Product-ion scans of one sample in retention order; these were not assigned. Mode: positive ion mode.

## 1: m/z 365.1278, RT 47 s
mz: [365.1332, 239.1009, 260.0663, 86.9846, 323.1617, 331.9691, 209.0759, 343.1402, 215.0143]
intensity: [100, 18, 17, 15, 15, 13, 13, 12, 11]

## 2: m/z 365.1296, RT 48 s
mz: [365.1341, 245.0343, 255.0802, 231.1087, 205.1233, 330.1803, 132.8989, 359.4189, 325.0754]
intensity: [100, 24, 21, 15, 15, 13, 13, 9, 8]

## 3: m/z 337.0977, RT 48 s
mz: [284.7706, 190.0161, 167.9160, 108.0613, 294.1810, 223.0945, 320.2917]
intensity: [100, 90, 85, 67, 60, 42, 17]

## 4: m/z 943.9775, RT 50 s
mz: [572.8850, 383.7791, 917.8102, 591.0438, 756.2409, 342.0905, 655.9127, 729.3480, 812.4534, 467.1895, 531.0919, 744.8447, 423.0116, 883.5430, 624.6295]
intensity: [100, 96, 86, 82, 73, 69, 67, 63, 63, 61, 61, 59, 55, 29, 14]

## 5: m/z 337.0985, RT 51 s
mz: [281.2650, 153.8501, 271.8190, 319.2809, 233.1496, 157.1037, 294.9600, 223.0886, 282.0800, 191.1125, 204.9667, 292.9978, 335.1138]
intensity: [100, 96, 88, 81, 77, 75, 74, 60, 53, 44, 44, 39, 33]

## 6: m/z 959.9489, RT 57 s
mz: [703.8856, 843.0661, 705.0530, 869.4370, 719.0317, 674.9093, 955.2137, 833.8104, 902.9238, 317.1153, 744.0687, 784.8652, 685.4572, 868.8539, 914.0822, 947.4418, 823.0233, 535.1133]
intensity: [100, 94, 83, 83, 79, 77, 73, 71, 69, 63, 63, 63, 60, 52, 48, 37, 31, 29]

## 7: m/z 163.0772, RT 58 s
mz: [163.0765, 105.0294, 106.0395, 130.9580, 132.0422]
intensity: [100, 47, 44, 35, 34]

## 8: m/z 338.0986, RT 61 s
mz: [212.9039, 227.1621, 328.9629, 252.9519, 255.0295, 295.1926, 262.9893, 275.7777, 328.7680, 311.1291, 225.1119, 294.2188]
intensity: [100, 93, 85, 66, 66, 66, 63, 54, 54, 46, 44, 34]

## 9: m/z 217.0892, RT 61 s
mz: [117.0500, 181.1639, 145.0814, 181.1237, 162.0238, 179.0404, 195.0202, 107.0791, 215.0293, 126.9912]
intensity: [100, 97, 95, 83, 80, 80, 71, 66, 63, 58]

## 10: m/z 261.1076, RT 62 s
mz: [261.1099, 132.1027, 165.1242, 244.1191, 243.1592, 253.9466]
intensity: [100, 36, 35, 28, 23, 19]

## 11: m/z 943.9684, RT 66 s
mz: [680.0372, 667.2415, 738.0319, 644.9127, 738.9182, 868.7963, 904.5262, 294.8538, 909.8016, 698.7350, 697.0682, 780.8101, 941.2509, 828.1865, 695.0571, 791.0099, 505.8770, 282.1834]
intensity: [100, 98, 87, 82, 76, 73, 67, 58, 56, 51, 49, 47, 47, 40, 24, 24, 22, 20]

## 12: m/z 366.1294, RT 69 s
mz: [363.8510, 277.2470, 305.1683, 324.0069, 324.8673, 243.1002, 200.0609, 318.9288, 363.2325, 362.0764, 319.3341, 319.9782, 362.9973, 304.7373, 164.9746]
intensity: [100, 96, 87, 83, 83, 80, 78, 78, 63, 52, 46, 33, 22, 13, 11]

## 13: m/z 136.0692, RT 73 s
mz: [109.0675, 117.0361, 123.9680]
intensity: [100, 94, 90]

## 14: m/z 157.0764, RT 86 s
mz: [113.0591, 118.0547, 139.9658, 141.9555, 95.0781, 117.0620, 90.0802]
intensity: [100, 90, 86, 78, 75, 63, 26]

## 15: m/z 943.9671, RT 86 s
mz: [503.5391, 726.3353, 611.4337, 735.7205, 721.7830, 450.3471, 363.2897, 753.9772, 667.1241]
intensity: [100, 87, 85, 65, 63, 61, 52, 50, 11]

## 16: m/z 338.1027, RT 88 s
mz: [261.0691, 319.2881, 319.0179, 205.0978, 335.1685, 317.9417, 207.1008, 254.8674, 298.9799, 137.1404, 169.1823, 311.8737, 183.0952, 305.7007, 314.8686, 275.1864, 330.2022]
intensity: [100, 100, 89, 84, 80, 76, 71, 65, 62, 60, 58, 58, 51, 51, 47, 38, 25]

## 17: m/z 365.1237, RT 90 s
mz: [311.0625, 363.2064, 347.3198, 240.0410, 333.3238, 346.2338, 363.2329, 363.2595, 237.7553, 339.2219, 160.1697, 283.8849, 361.4485, 323.2303]
intensity: [100, 98, 90, 84, 82, 69, 67, 67, 63, 59, 53, 53, 37, 20]

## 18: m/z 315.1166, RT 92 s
mz: [149.0631, 105.0343, 130.0691, 191.9335, 141.9935, 205.1037, 116.0886, 246.8482, 313.1794, 252.0507, 150.0597]
intensity: [100, 56, 52, 50, 40, 38, 37, 33, 27, 25, 24]

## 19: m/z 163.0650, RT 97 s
mz: [117.9812, 138.0908]
intensity: [100, 100]

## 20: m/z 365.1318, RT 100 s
mz: [365.1356, 363.2439, 207.0576, 119.8453, 270.9104, 118.0739, 169.1924, 238.9440, 232.2385, 243.2117, 302.9607, 331.2442, 271.8646, 324.9998, 329.0779, 334.3923, 188.0675, 297.2269]
intensity: [100, 17, 14, 14, 14, 12, 12, 12, 12, 11, 11, 11, 11, 10, 10, 10, 9, 9]

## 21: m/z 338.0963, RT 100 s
mz: [305.7246, 282.1097, 230.0296, 276.2270, 295.0827, 163.8987, 183.1003, 297.0416, 223.1032, 322.8755, 221.1099, 138.8517, 320.9899, 159.2010, 225.1115, 333.3703]
intensity: [100, 78, 70, 70, 66, 63, 58, 55, 53, 52, 49, 45, 40, 37, 29, 23]

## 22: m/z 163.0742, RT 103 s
mz: [125.9839, 142.9603, 105.0347, 146.0058, 146.9389, 132.9861, 152.9503]
intensity: [100, 96, 93, 88, 73, 57, 45]

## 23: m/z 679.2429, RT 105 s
mz: [337.1102, 365.1271, 262.8830, 530.0427, 518.1276, 398.9740, 495.5897, 511.0751, 373.0704, 90.8603, 339.1156, 584.0010, 676.5239, 380.0107, 638.3296, 401.0639, 337.2343]
intensity: [100, 90, 38, 35, 33, 32, 31, 31, 30, 27, 27, 25, 25, 23, 21, 18, 5]

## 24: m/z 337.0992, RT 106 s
mz: [337.1025, 118.0655, 225.1089, 205.9882, 333.8581, 335.2123]
intensity: [100, 18, 15, 9, 8, 7]

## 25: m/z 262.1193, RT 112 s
mz: [132.1018, 217.1354, 246.1132, 244.9281, 198.9868, 216.0546, 222.7823, 244.1251, 188.0593]
intensity: [100, 90, 86, 82, 71, 67, 67, 65, 57]

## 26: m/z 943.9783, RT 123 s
mz: [943.9858, 699.4617, 838.4947, 261.0561, 452.9989, 233.9404, 675.3691, 646.4758, 451.8474, 899.2905, 534.1235, 223.1005, 782.8808, 915.7251, 458.9064, 814.6789, 630.7231, 675.1726]
intensity: [100, 28, 26, 24, 23, 22, 22, 21, 19, 18, 16, 15, 15, 15, 10, 9, 6, 6]

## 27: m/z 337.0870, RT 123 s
mz: [335.2521, 265.1918, 289.1300, 335.1896, 196.9455, 234.0591, 280.8811, 203.0168, 206.1966, 317.0726, 225.1117, 331.3604, 290.9435, 236.9088, 301.1311]
intensity: [100, 92, 88, 86, 84, 84, 84, 74, 73, 67, 59, 47, 45, 39, 20]

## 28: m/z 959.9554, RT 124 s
mz: [959.9683, 498.0998, 573.6806, 784.4460, 828.5016, 680.0839, 665.3508, 754.5720, 957.9334, 703.4042, 664.4835, 705.9985, 800.4309, 668.7693, 923.9705, 918.4973, 158.9676]
intensity: [100, 50, 43, 41, 41, 40, 35, 35, 33, 28, 27, 25, 22, 21, 20, 13, 12]

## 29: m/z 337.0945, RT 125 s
mz: [188.7944, 98.9753, 143.0411, 335.1826, 223.0468, 335.2556, 261.1588, 180.1071, 314.1446, 271.9171, 209.1191, 335.0260, 249.1891, 278.0926, 195.7935]
intensity: [100, 87, 85, 72, 70, 67, 63, 61, 54, 50, 48, 31, 17, 11, 9]

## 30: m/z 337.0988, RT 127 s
mz: [220.8644, 206.0850, 142.9221, 204.1011, 205.9850, 195.0700, 225.1206, 319.1703, 112.9891, 181.0806, 195.7879, 222.9636, 267.0423, 335.1790, 319.2735, 308.9103, 219.0338, 154.9753]
intensity: [100, 93, 84, 80, 80, 78, 75, 75, 71, 71, 65, 65, 65, 62, 58, 56, 55, 53]

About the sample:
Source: Homo sapiens
Acquired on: maXis
Preparation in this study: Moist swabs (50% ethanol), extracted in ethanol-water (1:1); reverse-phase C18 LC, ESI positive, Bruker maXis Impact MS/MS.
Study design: Skin swabs from many body sites of two healthy volunteers were analysed by LC-MS/MS to map the molecular composition of the skin surface in 3D. Beauty products used by the subjects and blanks are also included.
Run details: material: skin swab; extract: ethanol-water (1:1); method: electrospray ionization (positive), C18 reverse phase, maXis Impact; clinical group: healthy
Dataset: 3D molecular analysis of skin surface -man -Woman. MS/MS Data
